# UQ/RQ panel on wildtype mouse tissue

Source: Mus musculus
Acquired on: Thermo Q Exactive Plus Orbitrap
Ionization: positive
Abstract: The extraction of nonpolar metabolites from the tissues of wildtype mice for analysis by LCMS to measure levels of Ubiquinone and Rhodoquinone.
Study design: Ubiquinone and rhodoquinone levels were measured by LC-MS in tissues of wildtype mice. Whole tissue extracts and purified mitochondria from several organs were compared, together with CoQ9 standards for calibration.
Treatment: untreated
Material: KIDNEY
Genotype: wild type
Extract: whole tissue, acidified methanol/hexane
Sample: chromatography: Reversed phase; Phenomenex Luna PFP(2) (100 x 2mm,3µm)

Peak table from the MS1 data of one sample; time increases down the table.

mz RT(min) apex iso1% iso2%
918.729 6.57 3.9e4 - -
636.586 6.57 2.7e4 - -
730.566 6.57 2.2e4 - -
669.432 6.57 2.1e4 - -
793.591 6.57 1.7e4 - -
981.796 6.58 2.7e4 - -
912.820 6.59 3.5e4 - -
701.408 6.60 3.5e4 - -
889.823 6.60 2.4e4 - -
858.676 6.60 1.6e4 - -
897.746 6.61 4.9e4 - -
933.709 6.61 4.8e4 79 -
951.845 6.61 3.7e4 - -
796.529 6.61 1.7e4 - -
869.713 6.63 4.4e4 - -
949.694 6.63 2.9e4 - -
950.836 6.65 4.4e4 - -
870.728 6.65 2.6e4 - -
915.673 6.65 2.6e4 - -
938.715 6.65 2.3e4 - -
665.630 6.65 2.0e4 - -
969.733 6.65 1.8e4 - -
685.420 6.66 4.7e4 41 -
682.636 6.66 3.9e4 45 -
841.693 6.66 3.4e4 - -
618.628 6.66 2.3e4 - -
957.777 6.66 2.3e4 38 -
829.669 6.66 2.2e4 - -
738.531 6.66 1.7e4 - -
814.687 6.66 1.7e4 - -
967.687 6.66 1.6e4 - -
615.587 6.67 4.8e4 - -
808.749 6.67 1.9e4 42 -
981.806 6.67 1.8e4 - -
813.696 6.67 1.6e4 - -
624.600 6.69 2.4e4 - -
796.527 6.69 1.8e4 - -
656.524 6.69 1.8e4 - -
941.702 6.72 2.6e4 - -
710.508 6.72 1.9e4 - -
974.750 6.72 1.7e4 57 -
963.715 6.74 5.7e4 75 57
939.720 6.74 3.4e4 - -
940.737 6.74 2.3e4 - -
760.581 6.74 2.2e4 - -
773.446 6.74 2.0e4 - -
990.730 6.74 1.7e4 - -
989.728 6.74 1.6e4 - -
946.719 6.75 2.9e4 - -
990.737 6.75 2.0e4 - -
647.466 6.75 1.6e4 - -
899.764 6.76 3.9e4 - -
677.474 6.76 2.1e4 - -
669.422 6.76 2.1e4 - -
927.833 6.77 5.2e4 - -
904.838 6.79 2.9e4 - -
649.442 6.79 2.3e4 - -
883.765 6.79 1.9e4 - -
645.497 6.79 1.6e4 - -
625.398 6.80 2.7e4 - -
956.875 6.81 2.3e4 - -
944.848 6.81 1.7e4 - -
693.471 6.81 1.5e4 - -
882.766 6.82 5.6e4 - -
899.732 6.82 4.2e4 - -
930.863 6.82 2.4e4 - -
857.775 6.83 2.7e4 53 -
792.591 6.83 1.8e4 - -
650.440 6.83 1.7e4 - -
600.471 6.84 3.4e4 - -
878.822 6.85 2.3e4 - -
649.445 6.85 2.2e4 - -
753.518 6.85 1.7e4 - -
941.693 6.87 2.6e4 42 -
811.571 6.87 1.9e4 - -
918.685 6.88 1.7e4 - -
934.696 6.88 1.6e4 - -
723.508 6.89 2.4e4 - -
661.499 6.90 1.9e4 - -
792.585 6.90 1.5e4 - -
915.695 6.91 2.5e4 - -
851.799 6.92 3.2e4 - -
892.675 6.92 2.8e4 - -
914.732 6.92 2.6e4 - -
669.420 6.92 2.5e4 33 -
649.436 6.92 2.0e4 - -
727.464 6.92 1.8e4 - -
617.470 6.92 1.8e4 - -
700.556 6.92 1.7e4 - -
884.678 6.93 2.7e4 - -
941.707 6.93 2.5e4 - -
748.552 6.93 2.1e4 - -
889.664 6.93 1.8e4 - -
944.714 6.93 1.7e4 - -
689.523 6.93 1.7e4 - -
887.724 6.93 1.6e4 - -
787.599 6.93 1.6e4 - -
738.525 6.94 1.7e4 - -
913.702 6.96 4.6e4 - -
610.186 6.96 2.1e4 - -
914.717 6.97 2.4e4 - -
945.728 6.97 1.6e4 - -
638.614 6.98 3.0e4 - -
940.704 6.98 1.8e4 - -
685.415 6.99 4.1e4 41 -
926.840 6.99 3.0e4 - -
915.680 6.99 2.9e4 - -
615.586 7.02 4.8e4 - -
738.536 7.02 1.5e4 - -
957.793 7.03 3.7e4 73 -
885.690 7.03 3.6e4 - -
872.770 7.03 2.1e4 - -
878.739 7.03 1.6e4 - -
973.762 7.04 3.0e4 77 -
865.668 7.04 2.5e4 - -
710.512 7.04 2.3e4 - -
877.723 7.04 2.1e4 - -
811.564 7.04 1.9e4 - -
952.827 7.04 1.9e4 83 -
841.679 7.04 1.8e4 76 -
883.680 7.05 4.0e4 - -
610.613 7.05 3.7e4 45 -
908.670 7.05 2.1e4 - -
760.577 7.05 1.8e4 - -
686.433 7.08 2.2e4 - -
751.526 7.08 2.1e4 - -
796.527 7.08 1.7e4 - -
666.468 7.08 1.6e4 - -
748.559 7.08 1.5e4 - -
701.402 7.09 3.1e4 - -
941.695 7.09 2.7e4 - -
899.752 7.09 1.9e4 - -
940.726 7.09 1.6e4 - -
914.836 7.10 4.3e4 - -
944.710 7.12 1.8e4 - -
907.664 7.13 3.3e4 - -
951.706 7.13 3.2e4 75 -
915.823 7.13 2.3e4 - -
774.580 7.13 1.9e4 64 -
934.693 7.13 1.8e4 - -
792.588 7.13 1.7e4 - -
701.413 7.14 3.0e4 - -
908.681 7.14 2.6e4 - -
939.720 7.14 2.4e4 - -
843.707 7.14 2.2e4 - -
640.595 7.14 2.1e4 - -
978.722 7.14 1.8e4 - -
753.510 7.14 1.8e4 - -
645.508 7.14 1.7e4 - -
887.713 7.14 1.7e4 - -
666.462 7.14 1.7e4 54 -
916.847 7.15 2.3e4 - -
788.614 7.15 2.0e4 - -
858.684 7.16 1.8e4 - -
881.663 7.16 1.8e4 84 -
925.699 7.17 3.7e4 - -
857.697 7.20 5.5e4 46 29
886.716 7.20 2.6e4 - -
938.709 7.20 2.2e4 - -
865.656 7.20 2.1e4 - -
836.769 7.21 3.1e4 55 -
927.708 7.21 2.2e4 - -
915.670 7.22 2.2e4 - -
945.727 7.22 2.2e4 - -
793.590 7.23 1.8e4 - -
685.429 7.24 5.0e4 - -
886.706 7.25 2.3e4 - -
751.532 7.25 2.0e4 - -
942.701 7.25 2.0e4 - -
889.644 7.25 1.7e4 - -
626.665 7.26 4.0e4 42 -
969.722 7.26 1.9e4 - -
796.526 7.26 1.7e4 - -
918.696 7.27 3.9e4 - -
885.689 7.27 3.8e4 - -
943.708 7.27 3.3e4 - -
865.672 7.27 2.8e4 - -
631.553 7.27 2.3e4 - -
767.524 7.28 1.8e4 - -
867.694 7.30 5.2e4 - -
727.454 7.31 1.6e4 - -
690.525 7.31 1.6e4 - -
965.727 7.32 5.4e4 - -
992.745 7.32 3.1e4 64 -
975.764 7.32 2.6e4 65 -
693.471 7.32 1.7e4 - -
886.685 7.32 1.7e4 - -
889.666 7.32 1.6e4 - -
967.728 7.33 3.3e4 58 -
910.772 7.33 3.3e4 - -
677.474 7.33 2.8e4 - -
631.548 7.33 1.9e4 - -
991.736 7.33 1.9e4 - -
748.552 7.35 1.9e4 - -
936.700 7.36 2.4e4 - -
732.552 7.36 2.3e4 - -
751.523 7.36 1.9e4 - -
952.760 7.36 1.8e4 - -
661.500 7.36 1.8e4 52 -
648.467 7.36 1.7e4 - -
